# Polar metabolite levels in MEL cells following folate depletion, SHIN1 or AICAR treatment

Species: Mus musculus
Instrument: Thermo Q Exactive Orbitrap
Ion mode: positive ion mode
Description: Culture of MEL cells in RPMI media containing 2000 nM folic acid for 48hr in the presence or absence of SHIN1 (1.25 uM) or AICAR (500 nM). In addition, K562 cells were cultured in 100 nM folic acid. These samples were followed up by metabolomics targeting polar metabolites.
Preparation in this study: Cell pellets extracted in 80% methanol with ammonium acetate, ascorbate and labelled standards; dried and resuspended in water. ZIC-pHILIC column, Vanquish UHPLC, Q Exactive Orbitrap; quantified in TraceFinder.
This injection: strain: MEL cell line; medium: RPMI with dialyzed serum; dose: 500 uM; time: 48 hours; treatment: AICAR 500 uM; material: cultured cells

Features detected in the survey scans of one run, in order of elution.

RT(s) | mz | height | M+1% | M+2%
595 | 366.952 | 2.6e5 | - | -
595 | 318.178 | 2.4e5 | - | -
597 | 395.161 | 2.0e6 | - | -
597 | 263.050 | 1.0e6 | - | -
597 | 336.140 | 7.5e5 | 6 | -
597 | 166.063 | 4.5e5 | - | -
597 | 304.060 | 3.6e5 | 7 | -
597 | 276.071 | 3.1e5 | - | -
597 | 152.072 | 2.8e5 | - | -
597 | 308.579 | 2.6e5 | - | -
599 | 74.024 | 1.6e6 | - | -
599 | 286.127 | 1.1e6 | 3 | -
599 | 345.106 | 8.9e5 | - | -
599 | 398.082 | 6.6e5 | - | -
599 | 435.101 | 5.5e5 | - | -
599 | 229.082 | 4.2e5 | - | -
599 | 284.033 | 4.2e5 | - | -
599 | 505.084 | 3.6e5 | - | -
601 | 340.028 | 1.3e6 | 14 | -
601 | 371.119 | 3.7e5 | - | -
602 | 103.061 | 1.2e6 | - | -
602 | 360.150 | 6.7e5 | - | -
602 | 274.068 | 2.6e5 | - | -
603 | 544.119 | 6.2e5 | 11 | -
603 | 339.119 | 2.6e5 | - | -
604 | 184.141 | 1.4e6 | - | -
604 | 270.045 | 8.4e5 | - | -
604 | 188.053 | 6.8e5 | - | -
604 | 450.118 | 5.4e5 | 29 | -
604 | 319.223 | 5.2e5 | - | -
604 | 324.093 | 5.0e5 | 5 | -
604 | 129.066 | 3.8e5 | - | -
604 | 306.082 | 3.7e5 | - | -
604 | 450.019 | 3.5e5 | - | -
604 | 271.104 | 2.7e5 | - | -
604 | 269.048 | 2.4e5 | - | -
604 | 247.048 | 2.4e5 | - | -
606 | 110.035 | 2.0e6 | - | -
606 | 166.064 | 7.7e5 | - | -
606 | 582.104 | 6.2e5 | - | -
606 | 860.198 | 4.4e5 | - | -
606 | 228.090 | 2.5e5 | - | -
606 | 166.128 | 2.4e5 | - | -
608 | 766.100 | 1.1e6 | 29 | -
608 | 166.077 | 8.3e5 | - | -
608 | 97.027 | 3.7e5 | - | -
608 | 284.053 | 3.1e5 | - | -
608 | 304.033 | 2.5e5 | - | -
611 | 97.029 | 1.9e6 | - | -
611 | 340.054 | 1.4e6 | 8 | -
611 | 699.115 | 1.1e6 | 19 | -
611 | 250.092 | 1.1e6 | - | -
611 | 128.046 | 1.1e6 | - | -
611 | 75.236 | 8.5e5 | - | -
611 | 184.090 | 5.3e5 | - | -
611 | 166.081 | 4.9e5 | - | -
611 | 75.235 | 4.2e5 | - | -
611 | 512.120 | 3.6e5 | - | -
611 | 258.663 | 3.6e5 | - | -
611 | 84.766 | 3.3e5 | - | -
611 | 184.046 | 2.8e5 | - | -
611 | 574.145 | 2.6e5 | - | -
611 | 418.049 | 2.5e5 | - | -
612 | 504.134 | 1.6e6 | 17 | 4
612 | 378.072 | 3.6e5 | - | -
612 | 377.026 | 3.2e5 | - | -
613 | 245.061 | 1.0e6 | - | -
613 | 550.158 | 5.4e5 | - | -
613 | 167.068 | 5.2e5 | - | -
613 | 259.093 | 4.7e5 | - | -
613 | 310.113 | 3.1e5 | - | -
613 | 365.067 | 3.1e5 | - | -
613 | 249.063 | 2.4e5 | - | -
614 | 256.095 | 5.8e5 | - | -
614 | 422.036 | 4.2e5 | - | -
614 | 443.044 | 3.7e5 | - | -
615 | 112.051 | 7.3e5 | - | -
615 | 946.152 | 6.5e5 | - | -
615 | 428.179 | 6.2e5 | 19 | -
615 | 175.024 | 4.1e5 | - | -
615 | 351.069 | 3.3e5 | - | -
615 | 377.159 | 2.9e5 | - | -
616 | 261.570 | 6.7e5 | 27 | -
616 | 405.009 | 4.2e5 | 21 | -
618 | 138.055 | 9.3e5 | - | -
618 | 625.116 | 5.9e5 | - | -
618 | 168.066 | 2.5e5 | - | -
619 | 292.103 | 5.5e5 | 16 | -
620 | 274.092 | 8.5e5 | 12 | -
620 | 314.149 | 5.3e5 | - | -
620 | 164.128 | 4.9e5 | - | -
620 | 169.134 | 4.5e5 | - | -
620 | 279.159 | 4.3e5 | - | -
620 | 144.066 | 3.8e5 | - | -
620 | 332.156 | 3.4e5 | 5 | -
620 | 205.046 | 3.2e5 | - | -
620 | 171.005 | 2.8e5 | - | -
621 | 260.053 | 1.4e6 | 6 | -
622 | 630.071 | 6.4e5 | - | -
622 | 302.087 | 5.7e5 | - | -
622 | 233.066 | 4.7e5 | - | -
622 | 216.050 | 3.6e5 | - | -
622 | 356.130 | 2.9e5 | - | -
622 | 637.137 | 2.7e5 | - | -
623 | 276.119 | 1.1e6 | - | -
624 | 191.066 | 2.0e6 | - | -
624 | 340.028 | 1.3e6 | 11 | 6
624 | 492.009 | 5.0e5 | 16 | -
624 | 201.051 | 4.6e5 | - | -
624 | 231.061 | 4.2e5 | - | -
624 | 293.098 | 3.8e5 | 6 | -
624 | 259.113 | 3.5e5 | 5 | 4
624 | 336.093 | 3.5e5 | 5 | -
626 | 421.121 | 2.5e5 | - | -
627 | 156.077 | 1.4e6 | 8 | -
627 | 157.170 | 8.7e5 | - | -
627 | 266.098 | 7.7e5 | 9 | -
627 | 213.048 | 7.2e5 | - | -
627 | 155.045 | 4.6e5 | - | -
627 | 263.013 | 3.6e5 | - | -
627 | 251.041 | 3.0e5 | - | -
629 | 235.093 | 5.5e5 | - | -
629 | 165.088 | 4.6e5 | - | -
629 | 292.114 | 3.8e5 | 27 | -
629 | 271.027 | 3.7e5 | - | -
629 | 360.114 | 2.4e5 | - | -
629 | 347.167 | 2.4e5 | 25 | -
631 | 868.139 | 6.2e5 | 27 | -
631 | 158.165 | 4.8e5 | - | -
631 | 187.071 | 4.2e5 | - | -
631 | 455.127 | 3.8e5 | 22 | 17
631 | 232.140 | 3.1e5 | - | -
631 | 206.066 | 2.6e5 | - | -
632 | 371.036 | 3.4e5 | 5 | -
632 | 411.067 | 2.8e5 | 18 | -
634 | 234.077 | 8.4e5 | - | -
634 | 137.046 | 8.1e5 | - | -
634 | 434.573 | 3.6e5 | 26 | -
636 | 142.027 | 1.2e6 | - | -
636 | 228.196 | 6.1e5 | 13 | -
636 | 184.065 | 6.0e5 | - | -
636 | 164.008 | 2.6e5 | - | -
638 | 296.098 | 1.9e6 | 11 | -
638 | 221.077 | 1.2e6 | - | -
638 | 265.103 | 4.5e5 | - | -
641 | 177.087 | 5.3e5 | - | -
641 | 222.983 | 4.4e5 | - | -
641 | 204.050 | 3.3e5 | - | -
642 | 398.043 | 5.3e5 | 8 | -
642 | 268.103 | 3.2e5 | - | -
643 | 248.088 | 1.0e6 | - | -
643 | 132.066 | 7.7e5 | - | -
643 | 177.051 | 6.0e5 | - | -
643 | 243.026 | 5.8e5 | - | -
643 | 226.180 | 4.6e5 | - | -
643 | 321.093 | 4.0e5 | 14 | -
643 | 319.161 | 3.1e5 | - | -
643 | 186.040 | 2.9e5 | - | -
643 | 319.125 | 2.8e5 | - | -
643 | 307.077 | 2.7e5 | - | -
643 | 395.093 | 2.6e5 | - | -
644 | 344.119 | 6.5e5 | 19 | -
644 | 349.074 | 5.2e5 | 5 | -
644 | 283.019 | 4.6e5 | - | -
645 | 149.056 | 1.9e6 | 7 | -
645 | 201.001 | 1.6e6 | - | -
645 | 187.035 | 1.5e6 | - | -
645 | 294.082 | 9.5e5 | 13 | -
645 | 150.998 | 5.9e5 | - | -
645 | 174.040 | 5.0e5 | - | -
645 | 292.103 | 5.0e5 | 11 | -
645 | 245.077 | 4.9e5 | - | -
645 | 192.050 | 4.5e5 | - | -
645 | 390.144 | 4.3e5 | 7 | -
645 | 266.087 | 3.7e5 | - | -
645 | 133.061 | 3.4e5 | - | -
645 | 244.045 | 3.1e5 | - | -
645 | 143.045 | 2.9e5 | - | -
645 | 223.075 | 2.9e5 | - | -
645 | 231.061 | 2.8e5 | - | -
645 | 224.077 | 2.5e5 | - | -
645 | 131.045 | 2.5e5 | - | -
645 | 86.060 | 2.4e5 | - | -
645 | 220.082 | 2.4e5 | - | -
646 | 335.074 | 1.4e6 | 12 | 4
647 | 196.045 | 1.2e6 | - | -
647 | 169.025 | 3.0e5 | - | -
647 | 236.077 | 3.0e5 | - | -
647 | 173.056 | 2.9e5 | - | -
647 | 264.071 | 2.7e5 | - | -
647 | 254.087 | 2.6e5 | - | -
647 | 292.066 | 2.4e5 | - | -
650 | 104.071 | 1.7e6 | - | -
650 | 413.104 | 1.6e6 | 16 | 2
650 | 210.076 | 1.1e6 | - | -
650 | 418.060 | 8.7e5 | 16 | -
650 | 190.108 | 7.4e5 | - | -
650 | 244.079 | 4.7e5 | - | -
650 | 440.097 | 4.6e5 | 20 | -
650 | 378.067 | 3.0e5 | 8 | -
651 | 333.086 | 1.0e6 | - | -
651 | 285.072 | 6.6e5 | 14 | -
652 | 322.070 | 8.3e5 | 15 | -
652 | 198.097 | 8.0e5 | - | -
652 | 339.096 | 5.1e5 | - | -
652 | 310.087 | 2.7e5 | - | -
654 | 273.037 | 6.1e5 | - | -
654 | 618.073 | 3.4e5 | - | -
654 | 710.036 | 3.4e5 | - | -
655 | 339.345 | 3.8e5 | - | -
657 | 508.033 | 9.7e5 | - | -
657 | 567.970 | 8.5e5 | 18 | -
657 | 547.000 | 7.5e5 | 22 | 15
657 | 707.983 | 6.1e5 | - | -
657 | 586.977 | 5.5e5 | - | -
657 | 627.950 | 5.1e5 | - | -
657 | 123.040 | 4.5e5 | - | -
657 | 228.050 | 4.2e5 | - | -
657 | 447.068 | 4.1e5 | - | -
657 | 601.953 | 3.9e5 | - | -
657 | 97.991 | 3.4e5 | - | -
657 | 139.018 | 3.1e5 | - | -
657 | 484.131 | 2.4e5 | - | -
658 | 525.030 | 6.3e5 | 17 | -
658 | 545.949 | 6.1e5 | 16 | -
659 | 338.342 | 1.5e6 | - | -
659 | 336.104 | 6.8e5 | - | -
659 | 276.071 | 6.6e5 | 4 | -
659 | 560.925 | 5.9e5 | - | -
659 | 380.112 | 4.9e5 | 24 | -
659 | 274.056 | 3.5e5 | 4 | -
659 | 319.077 | 3.4e5 | - | -
659 | 257.112 | 2.7e5 | - | -
659 | 306.082 | 2.4e5 | 6 | -
660 | 348.070 | 1.1e6 | - | -
661 | 753.971 | 1.1e6 | 23 | -
661 | 205.082 | 8.0e5 | - | -
661 | 324.092 | 6.0e5 | 10 | -
661 | 216.018 | 4.6e5 | - | -
661 | 772.486 | 3.6e5 | 58 | -
661 | 282.082 | 2.8e5 | - | -
662 | 508.053 | 3.4e5 | - | -
663 | 454.998 | 9.9e5 | 14 | -
663 | 200.056 | 7.1e5 | - | -
663 | 419.036 | 6.1e5 | - | -
663 | 346.124 | 5.3e5 | - | -
663 | 337.088 | 5.1e5 | 16 | -
663 | 137.059 | 4.7e5 | - | -
663 | 182.045 | 4.0e5 | - | -
663 | 383.014 | 3.4e5 | - | -
663 | 155.011 | 3.4e5 | - | -
663 | 320.098 | 3.2e5 | - | -
663 | 439.020 | 2.8e5 | 35 | -
663 | 200.041 | 2.5e5 | - | -
663 | 342.103 | 2.5e5 | - | -
664 | 278.087 | 4.9e5 | 6 | -
664 | 301.067 | 3.1e5 | - | -
666 | 288.071 | 1.1e6 | 12 | -
666 | 247.094 | 8.6e5 | - | -
666 | 186.016 | 7.2e5 | - | -
666 | 226.047 | 3.4e5 | - | -
668 | 584.089 | 1.5e6 | 17 | -
668 | 529.987 | 1.4e6 | 9 | 2
668 | 422.036 | 1.1e6 | 13 | 2
668 | 134.045 | 1.1e6 | - | -
668 | 191.019 | 9.2e5 | - | -
668 | 210.061 | 6.9e5 | - | -
668 | 441.067 | 6.3e5 | - | -
668 | 322.077 | 5.2e5 | 7 | -
668 | 358.040 | 5.1e5 | 15 | -
668 | 376.051 | 4.2e5 | 18 | -
668 | 617.949 | 3.1e5 | - | -
668 | 208.045 | 3.0e5 | - | -
668 | 176.056 | 2.7e5 | - | -
668 | 128.034 | 2.5e5 | - | -
669 | 405.010 | 2.0e6 | 8 | 4
669 | 481.124 | 4.5e5 | 21 | -
670 | 246.985 | 1.8e6 | 8 | 9
670 | 589.044 | 2.6e5 | - | -
670 | 226.065 | 2.4e5 | - | -
671 | 351.067 | 1.1e6 | 16 | 2
671 | 319.113 | 4.0e5 | - | -
672 | 340.087 | 2.1e6 | 10 | 4
672 | 191.066 | 1.6e6 | - | -
672 | 160.024 | 3.1e5 | - | -
674 | 447.019 | 5.1e5 | 11 | -
675 | 333.094 | 1.8e6 | 14 | -
675 | 207.061 | 5.1e5 | - | -
676 | 305.062 | 3.1e5 | - | -
677 | 353.094 | 1.2e6 | 9 | -
677 | 527.130 | 1.1e6 | 17 | -
677 | 509.119 | 1.0e6 | 18 | -
677 | 620.073 | 5.8e5 | - | -
677 | 128.045 | 5.8e5 | - | -
677 | 74.024 | 4.3e5 | - | -
677 | 303.047 | 4.1e5 | - | -
677 | 708.368 | 4.0e5 | - | -
677 | 215.007 | 3.3e5 | - | -
677 | 364.065 | 3.2e5 | - | -
677 | 205.072 | 2.8e5 | - | -
677 | 178.048 | 2.7e5 | - | -
679 | 744.084 | 2.1e6 | 25 | -
679 | 116.034 | 1.6e6 | - | -
679 | 88.039 | 1.3e6 | - | -
679 | 278.063 | 5.0e5 | - | -
679 | 131.045 | 4.1e5 | - | -
679 | 305.098 | 4.0e5 | - | -
679 | 199.108 | 3.6e5 | - | -
679 | 206.152 | 2.7e5 | - | -
680 | 375.161 | 3.5e5 | - | -
681 | 261.037 | 1.6e6 | - | -
681 | 372.545 | 1.5e6 | 33 | -
681 | 375.076 | 6.9e5 | - | -
681 | 283.019 | 4.4e5 | - | -
681 | 374.917 | 3.6e5 | - | -
681 | 429.090 | 2.4e5 | - | -
684 | 620.199 | 5.9e5 | - | -
684 | 93.778 | 4.2e5 | - | -
684 | 127.039 | 4.1e5 | - | -
684 | 635.145 | 4.0e5 | - | -
684 | 391.110 | 3.3e5 | - | -
684 | 225.016 | 3.3e5 | - | -
684 | 413.071 | 3.2e5 | - | -
684 | 73.029 | 3.0e5 | - | -
684 | 627.101 | 2.5e5 | - | -
685 | 431.102 | 3.6e5 | - | -
686 | 749.222 | 1.6e6 | 30 | -
686 | 123.055 | 1.4e6 | - | -
686 | 242.077 | 7.3e5 | - | -
686 | 355.065 | 4.6e5 | - | -
686 | 590.127 | 4.1e5 | - | -
686 | 357.104 | 4.0e5 | - | -
686 | 605.119 | 3.2e5 | - | -
686 | 260.088 | 3.0e5 | - | -
686 | 453.092 | 2.5e5 | - | -
686 | 140.995 | 2.5e5 | - | -
687 | 285.083 | 2.9e5 | - | -
688 | 591.123 | 1.7e6 | 24 | -
688 | 375.135 | 1.1e6 | - | -
688 | 187.000 | 6.8e5 | - | -
688 | 619.948 | 5.4e5 | - | -
688 | 619.822 | 4.5e5 | - | -
688 | 154.045 | 3.5e5 | - | -
690 | 484.277 | 1.1e6 | - | -
690 | 225.062 | 4.3e5 | - | -
690 | 277.103 | 3.6e5 | - | -
693 | 318.082 | 2.1e6 | 13 | -
693 | 354.602 | 8.0e5 | 28 | -
693 | 144.066 | 3.9e5 | - | -
693 | 283.601 | 2.6e5 | - | -
693 | 375.307 | 2.5e5 | - | -
695 | 552.114 | 1.4e6 | 20 | -
695 | 447.019 | 8.1e5 | 10 | -
695 | 291.082 | 6.6e5 | 14 | -
695 | 746.099 | 6.4e5 | 22 | -
695 | 330.030 | 6.0e5 | 3 | -
695 | 290.146 | 5.8e5 | 12 | -
695 | 485.280 | 2.8e5 | - | -
695 | 301.067 | 2.6e5 | - | -
696 | 537.100 | 1.9e6 | 40 | -
696 | 263.087 | 1.2e6 | 12 | -
696 | 437.098 | 1.0e6 | 16 | -
696 | 313.064 | 3.9e5 | - | -
696 | 482.997 | 3.4e5 | - | -
696 | 462.993 | 3.0e5 | - | -
697 | 246.985 | 1.9e6 | 6 | 8
697 | 104.071 | 1.7e6 | - | -
697 | 147.077 | 1.3e6 | 5 | -
697 | 180.087 | 8.2e5 | - | -
697 | 252.993 | 7.3e5 | 9 | -
697 | 181.009 | 6.2e5 | - | -
697 | 319.077 | 3.1e5 | - | -
698 | 361.088 | 3.8e5 | 16 | -
700 | 394.092 | 6.5e5 | 16 | -
700 | 279.082 | 2.9e5 | - | -
700 | 192.050 | 2.8e5 | - | -
702 | 351.067 | 7.8e5 | 14 | -
702 | 333.086 | 5.3e5 | - | -
703 | 324.066 | 3.2e5 | 36 | -
704 | 645.132 | 1.0e6 | 24 | 17
704 | 362.063 | 7.4e5 | 15 | -
704 | 382.109 | 6.9e5 | 12 | -
704 | 234.077 | 6.4e5 | - | -
704 | 308.108 | 6.0e5 | 15 | 2
704 | 194.118 | 3.2e5 | - | -
704 | 467.997 | 3.0e5 | - | -
705 | 364.099 | 6.2e5 | 15 | -
707 | 162.076 | 5.3e5 | - | -
707 | 340.028 | 3.5e5 | 11 | -
707 | 344.109 | 2.8e5 | 18 | -
707 | 172.024 | 2.7e5 | - | -
709 | 657.123 | 3.1e5 | - | -
709 | 285.072 | 2.7e5 | - | -
710 | 355.610 | 3.2e5 | 43 | -
711 | 168.990 | 2.7e5 | - | -
713 | 346.072 | 4.1e5 | 24 | -
713 | 637.140 | 3.0e5 | - | -
715 | 339.057 | 2.6e5 | - | -
716 | 130.050 | 1.5e6 | - | -
716 | 277.103 | 1.1e6 | 10 | -
